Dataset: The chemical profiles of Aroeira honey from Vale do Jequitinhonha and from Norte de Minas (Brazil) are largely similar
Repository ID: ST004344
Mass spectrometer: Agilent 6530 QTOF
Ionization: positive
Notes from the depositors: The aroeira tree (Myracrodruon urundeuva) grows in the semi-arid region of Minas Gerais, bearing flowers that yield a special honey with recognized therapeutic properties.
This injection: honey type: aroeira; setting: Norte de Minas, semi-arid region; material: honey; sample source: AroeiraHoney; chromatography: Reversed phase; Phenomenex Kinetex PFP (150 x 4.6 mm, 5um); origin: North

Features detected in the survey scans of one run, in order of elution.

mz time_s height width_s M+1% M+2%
162.092 392 3.6e3 12 - -
402.064 392 1.9e3 8 - -
122.969 392 1.5e3 12 - -
150.091 392 9.9e2 4 - -
202.088 392 9.8e2 8 - -
216.123 392 9.3e2 7 - -
246.113 392 3.6e3 12 - -
264.058 392 1.2e3 4 - -
266.132 392 1.0e3 15 - -
248.148 392 9.9e2 10 - -
546.150 392 9.4e2 4 - -
120.908 392 9.3e2 19 - -
464.063 393 2.5e3 12 - -
143.060 393 1.5e3 11 - -
150.113 393 1.4e3 7 - -
388.078 393 1.1e3 11 - -
274.107 393 2.0e3 7 - -
404.063 393 1.1e3 4 - -
310.081 393 9.6e2 5 - -
694.215 393 9.2e2 3 - -
244.098 394 1.4e3 10 - -
333.110 394 1.2e3 5 - -
109.944 394 1.2e3 3 - -
303.144 394 1.0e3 10 - -
486.044 394 9.2e2 7 - -
217.104 394 2.2e3 7 - -
418.036 394 2.1e3 10 - -
228.101 394 9.4e2 9 - -
127.040 395 2.4e3 12 - -
331.147 395 1.4e3 15 - -
709.193 395 1.2e3 6 - -
276.055 395 2.1e3 7 - -
280.118 395 1.3e3 5 - -
412.096 395 1.2e3 6 - -
715.196 395 9.4e2 8 51 -
208.098 396 3.4e3 15 - -
109.029 396 3.0e3 5 - -
144.080 396 1.6e3 15 - -
534.159 396 1.2e3 3 - -
268.119 396 1.2e3 4 - -
715.205 396 9.4e2 7 - -
501.159 396 2.2e3 4 - -
294.125 396 1.6e3 15 - -
530.150 396 9.0e2 4 - -
529.154 397 3.0e3 5 - -
382.058 397 1.7e3 11 - -
331.101 397 1.4e3 4 - -
247.115 397 1.0e3 7 - -
222.112 397 9.2e2 6 - -
148.076 397 3.5e3 5 - -
283.138 397 2.8e3 14 - -
699.232 397 1.8e3 8 - -
167.035 397 1.8e3 5 - -
117.058 397 1.5e3 6 - -
387.160 397 1.1e3 5 - -
230.079 397 1.0e3 12 - -
150.090 397 9.4e2 9 - -
260.083 397 9.0e2 3 - -
693.219 398 2.7e3 10 36 -
528.144 398 2.5e3 8 - -
391.097 398 1.9e3 4 - -
385.085 398 1.6e3 3 - -
473.127 398 1.5e3 8 - -
264.055 398 1.3e3 14 - -
299.114 398 1.2e3 9 - -
572.139 398 1.1e3 4 - -
701.215 398 1.0e3 4 - -
546.139 398 9.5e2 5 - -
255.983 398 2.9e3 5 - -
520.202 398 2.2e3 4 - -
353.134 398 2.2e3 4 - -
323.992 398 1.3e3 2 - -
544.111 398 1.0e3 6 - -
234.061 398 1.0e3 4 - -
381.052 398 1.0e3 6 - -
384.095 398 9.9e2 5 - -
539.158 398 9.7e2 4 - -
339.107 399 2.1e3 7 - -
250.040 399 1.8e3 6 - -
518.214 399 1.7e3 4 45 -
467.090 399 1.4e3 5 - -
317.983 399 1.2e3 5 - -
120.651 399 1.1e3 6 - -
373.106 399 1.0e3 13 - -
542.184 399 9.7e2 3 - -
421.065 399 9.1e2 4 - -
515.186 399 1.4e3 5 - -
553.151 399 1.1e3 6 - -
454.170 399 1.0e3 7 - -
286.035 399 9.1e2 6 - -
150.094 400 1.1e3 4 - -
392.287 400 1.1e3 9 - -
419.317 400 9.9e2 10 - -
365.107 400 3.2e3 11 - -
279.160 400 1.9e3 10 - -
321.141 401 2.0e3 4 26 -
193.928 401 1.3e3 8 - -
536.394 401 1.1e3 3 - -
243.941 402 1.1e3 24 - -
320.125 402 3.5e3 4 - -
311.074 402 1.2e3 8 - -
154.976 402 1.0e3 19 - -
150.114 403 1.2e3 9 - -
141.959 403 1.2e3 12 - -
166.959 403 1.4e3 11 - -
233.138 403 1.0e3 15 - -
242.100 404 3.4e3 4 - -
219.077 404 1.2e3 4 - -
122.967 404 1.2e3 9 - -
160.077 404 9.6e2 5 - -
244.941 404 1.7e3 11 - -
529.203 404 1.6e3 8 - -
202.107 404 1.4e3 4 - -
216.979 404 1.1e3 6 - -
146.060 404 1.0e3 5 - -
114.067 404 9.7e2 7 - -
220.118 405 2.5e3 4 - -
116.932 405 1.4e3 25 - -
107.071 405 1.2e3 7 - -
132.101 405 1.1e3 5 - -
341.271 405 9.7e2 9 - -
353.304 405 1.7e3 41 - -
333.107 405 1.0e3 13 - -
161.065 406 2.7e3 4 - -
120.954 406 2.1e3 58 - -
135.042 406 1.3e3 8 - -
122.969 407 1.4e3 23 - -
140.957 408 1.2e3 7 - -
190.086 408 1.0e3 22 - -
102.944 408 9.2e2 11 - -
446.203 408 2.6e3 4 26 -
365.106 408 1.4e3 17 - -
301.192 408 1.2e3 5 - -
316.995 409 9.5e2 10 - -
244.944 409 1.7e3 4 - -
150.111 409 1.4e3 15 - -
134.097 409 1.1e3 6 - -
394.299 410 9.7e2 8 - -
258.124 410 9.5e2 3 - -
230.131 410 2.0e3 3 - -
274.118 410 1.8e3 4 - -
156.077 410 1.5e3 5 - -
125.024 411 1.4e3 4 - -
223.064 411 1.2e3 13 - -
170.996 411 1.2e3 16 - -
263.104 411 1.1e3 4 - -
501.158 411 1.1e3 4 - -
134.062 411 9.8e2 4 - -
281.122 412 1.0e3 3 - -
191.118 412 3.1e3 4 - -
173.106 412 1.8e3 4 - -
446.795 412 1.0e3 7 - -
157.077 412 9.4e2 13 - -
250.083 412 9.3e2 3 - -
114.948 412 9.1e2 5 - -
193.930 413 1.4e3 12 - -
132.102 413 1.2e3 11 - -
114.068 413 1.0e3 7 - -
170.998 413 9.6e2 6 - -
160.076 414 3.1e3 8 - -
132.045 414 3.0e3 12 - -
221.093 414 2.7e3 13 - -
298.130 414 1.9e3 6 - -
389.132 414 1.8e3 3 - -
152.981 414 1.3e3 20 - -
313.177 414 1.1e3 11 - -
204.061 414 1.0e3 4 - -
121.029 414 3.1e3 28 - -
312.137 414 1.3e3 3 - -
262.107 414 1.1e3 8 - -
146.060 415 3.2e3 3 14 -
188.070 415 2.3e3 5 - -
247.107 415 1.9e3 4 - -
279.162 415 1.9e3 5 - -
230.082 415 1.5e3 3 - -
217.057 415 1.3e3 4 - -
192.067 415 1.3e3 4 - -
105.034 415 1.2e3 13 - -
237.085 415 1.0e3 4 - -
133.064 415 9.1e2 12 - -
158.060 416 3.0e3 12 - -
329.170 416 3.0e3 9 - -
118.065 416 1.3e3 5 - -
120.045 416 1.3e3 9 - -
174.056 416 1.0e3 5 - -
265.025 416 1.2e3 23 - -
179.071 416 1.1e3 17 - -
924.014 417 1.3e3 21 - -
341.266 417 1.1e3 18 - -
162.132 417 1.3e3 6 - -
109.103 417 1.0e3 6 - -
311.074 418 1.4e3 7 - -
154.977 418 1.2e3 9 - -
543.184 418 1.7e3 4 - -
126.967 419 9.4e2 11 - -
111.045 420 1.4e3 16 - -
111.043 420 1.3e3 6 - -
271.206 421 1.0e3 25 - -
405.174 421 9.1e2 5 - -
244.942 421 2.3e3 157 - -
273.223 421 9.1e2 8 - -
339.156 422 1.0e3 8 - -
131.071 422 9.1e2 4 - -
429.239 422 1.1e3 14 - -
216.123 422 9.6e2 13 - -
227.127 423 1.1e3 5 - -
245.076 423 9.5e2 4 - -
329.172 423 1.6e3 8 - -
279.161 423 1.6e3 6 - -
194.119 423 1.3e3 10 - -
110.957 423 1.0e3 6 - -
204.102 424 1.1e3 7 - -
231.084 424 1.6e3 17 - -
193.931 424 1.4e3 10 - -
216.980 424 9.8e2 25 - -
179.089 425 1.1e3 9 - -
154.973 425 9.9e2 8 - -
330.176 425 9.8e2 5 - -
135.081 425 9.6e2 13 - -
367.152 425 1.7e3 4 - -
127.073 425 1.2e3 49 - -
389.174 425 9.6e2 5 - -
167.035 426 1.4e3 24 - -
104.107 426 1.0e3 5 - -
289.154 426 2.0e3 5 - -
382.148 426 1.5e3 37 - -
311.137 426 1.5e3 5 - -
313.178 426 1.2e3 18 - -
290.159 426 9.7e2 5 - -
178.122 426 9.4e2 10 - -
132.081 427 3.1e3 8 - -
126.949 427 9.1e2 4 - -
122.967 427 1.6e3 15 - -
109.944 427 1.3e3 4 - -
329.143 427 1.1e3 5 - -
124.041 427 1.1e3 8 - -
136.059 428 9.3e2 3 - -
501.161 428 1.1e3 3 - -
512.374 429 2.9e3 5 38 -
107.050 429 1.5e3 10 - -
243.121 429 1.4e3 6 - -
309.096 429 1.1e3 5 - -
245.080 429 9.8e2 8 - -
383.152 429 9.1e2 5 - -
123.100 429 2.1e3 10 - -
276.124 430 3.3e3 5 - -
446.202 430 2.0e3 14 - -
277.124 430 1.3e3 3 - -
303.146 430 1.3e3 17 - -
151.028 430 9.8e2 10 - -
118.065 430 9.3e2 8 - -
145.075 431 1.3e3 3 - -
134.097 431 1.3e3 18 - -
188.070 431 1.2e3 4 - -
329.172 431 2.3e3 17 - -
315.157 431 1.7e3 43 - -
273.184 431 1.4e3 13 - -
297.240 432 2.8e3 48 - -
345.106 432 1.4e3 4 - -
248.129 432 1.3e3 5 - -
345.111 432 1.1e3 6 - -
176.070 432 1.1e3 4 - -
317.114 432 9.1e2 16 - -
114.950 433 1.0e3 25 - -
339.105 433 1.1e3 21 - -
429.241 433 9.2e2 11 - -
123.117 434 1.7e3 23 - -
924.015 434 1.1e3 91 - -
187.150 434 9.2e2 5 - -
173.107 435 1.9e3 5 - -
309.059 435 1.5e3 5 - -
273.186 435 1.4e3 12 - -
134.940 435 9.4e2 5 - -
122.055 436 1.8e3 5 - -
265.023 436 1.6e3 10 - -
190.087 436 2.0e3 29 - -
218.113 436 9.9e2 5 - -
133.054 437 1.6e3 4 - -
180.088 437 1.1e3 4 - -
141.000 437 1.0e3 3 - -
141.958 437 9.9e2 11 - -
166.087 437 1.4e3 5 - -
185.111 438 2.0e3 9 - -
192.102 438 1.7e3 5 - -
154.974 438 1.3e3 5 - -
395.179 438 1.0e3 4 - -
174.147 438 9.3e2 5 - -
160.076 438 2.9e3 4 - -
365.105 438 1.1e3 20 - -
154.088 438 1.1e3 5 - -
120.908 438 9.8e2 19 - -
268.146 439 1.3e3 9 - -
292.119 439 1.0e3 7 - -
136.063 439 9.6e2 4 - -
191.118 439 1.9e3 4 - -
137.061 439 1.1e3 3 - -
371.318 439 9.2e2 13 - -
392.290 440 1.1e3 6 - -
117.058 440 2.7e3 7 - -
279.160 440 1.6e3 20 - -
208.134 440 1.4e3 5 - -
142.087 440 1.4e3 4 - -
135.044 440 1.1e3 7 - -
109.045 441 3.6e3 5 - -
101.039 441 3.3e3 4 - -
118.086 441 3.3e3 16 - -
124.076 441 2.7e3 5 - -
228.041 441 1.0e3 5 - -
111.060 441 2.4e3 4 - -
137.063 441 1.4e3 3 - -
141.003 441 1.3e3 9 - -
222.025 441 1.3e3 6 - -
265.026 441 1.1e3 4 - -
286.154 441 9.7e2 3 - -
123.061 442 2.9e3 3 - -
389.179 442 1.2e3 8 - -
130.086 442 1.2e3 19 - -
273.223 442 9.7e2 9 - -
105.034 443 1.2e3 29 - -
509.177 443 2.0e3 4 - -
441.802 443 1.3e3 36 45 -
247.108 443 1.0e3 11 - -
243.943 443 9.2e2 6 - -
150.113 444 1.6e3 48 - -
114.066 444 1.3e3 8 - -
122.056 444 1.2e3 8 - -
128.144 445 3.2e3 26 - -
325.272 445 1.5e3 10 - -
309.122 445 1.3e3 19 - -
145.076 445 1.0e3 3 - -
265.022 446 1.3e3 3 - -
310.091 446 1.2e3 8 - -
365.110 446 9.3e2 2 - -
135.053 446 9.5e2 3 - -
258.170 447 2.4e3 14 - -
144.102 447 9.4e2 30 - -
154.050 447 1.9e3 5 - -
124.962 447 1.1e3 6 - -
159.067 448 2.2e3 4 - -
395.183 448 1.8e3 3 - -
382.151 448 1.5e3 4 - -
133.066 448 1.4e3 10 - -
170.997 448 1.1e3 15 - -
311.140 448 1.1e3 4 - -
107.049 448 9.9e2 17 - -
233.135 448 9.3e2 9 - -
176.107 448 3.5e3 4 - -
310.096 448 1.6e3 13 - -
166.960 448 1.5e3 18 - -
176.071 448 1.1e3 17 - -
222.115 448 9.3e2 9 - -
140.958 449 1.4e3 25 - -
222.111 449 1.1e3 7 - -
102.944 449 1.1e3 4 - -
279.162 450 1.4e3 8 - -
141.960 450 1.3e3 12 - -
149.059 450 2.3e3 11 - -
341.141 450 9.8e2 5 - -
394.302 450 9.6e2 33 - -
146.060 451 2.4e3 6 - -
322.130 451 1.5e3 5 35 -
419.315 451 1.2e3 4 - -
289.121 451 1.0e3 6 - -
207.033 451 1.4e3 18 - -
292.121 451 9.2e2 10 - -
313.128 452 3.5e3 6 - -
194.118 452 1.8e3 5 - -
127.039 452 1.4e3 10 - -
313.179 452 1.1e3 15 - -
308.113 452 9.9e2 5 - -
391.285 453 3.2e3 74 - -
123.117 453 1.1e3 15 - -
220.133 454 3.5e3 4 - -
322.202 454 2.8e3 6 29 -
351.079 454 1.3e3 19 - -
317.115 454 9.9e2 5 - -
373.183 454 2.5e3 5 36 -
371.316 454 1.0e3 15 - -
309.098 455 3.2e3 3 - -
353.303 455 1.8e3 39 - -
167.035 455 1.6e3 18 - -
137.965 456 1.4e3 10 - -
109.067 456 9.9e2 9 - -
141.002 456 1.7e3 9 - -
122.069 456 9.8e2 5 - -
122.054 456 9.2e2 9 - -
136.076 457 2.6e3 6 - -
279.162 457 1.4e3 5 - -
329.173 457 2.5e3 27 - -
273.186 457 1.6e3 10 - -
152.981 457 1.3e3 18 - -
502.192 457 1.2e3 11 - -
216.980 457 1.1e3 8 - -
121.100 457 9.3e2 8 - -
123.044 457 9.1e2 5 - -
193.930 458 1.2e3 50 - -
255.270 458 1.1e3 10 - -
134.893 458 1.7e3 9 - -
127.036 458 1.1e3 4 - -
365.105 459 1.4e3 6 - -
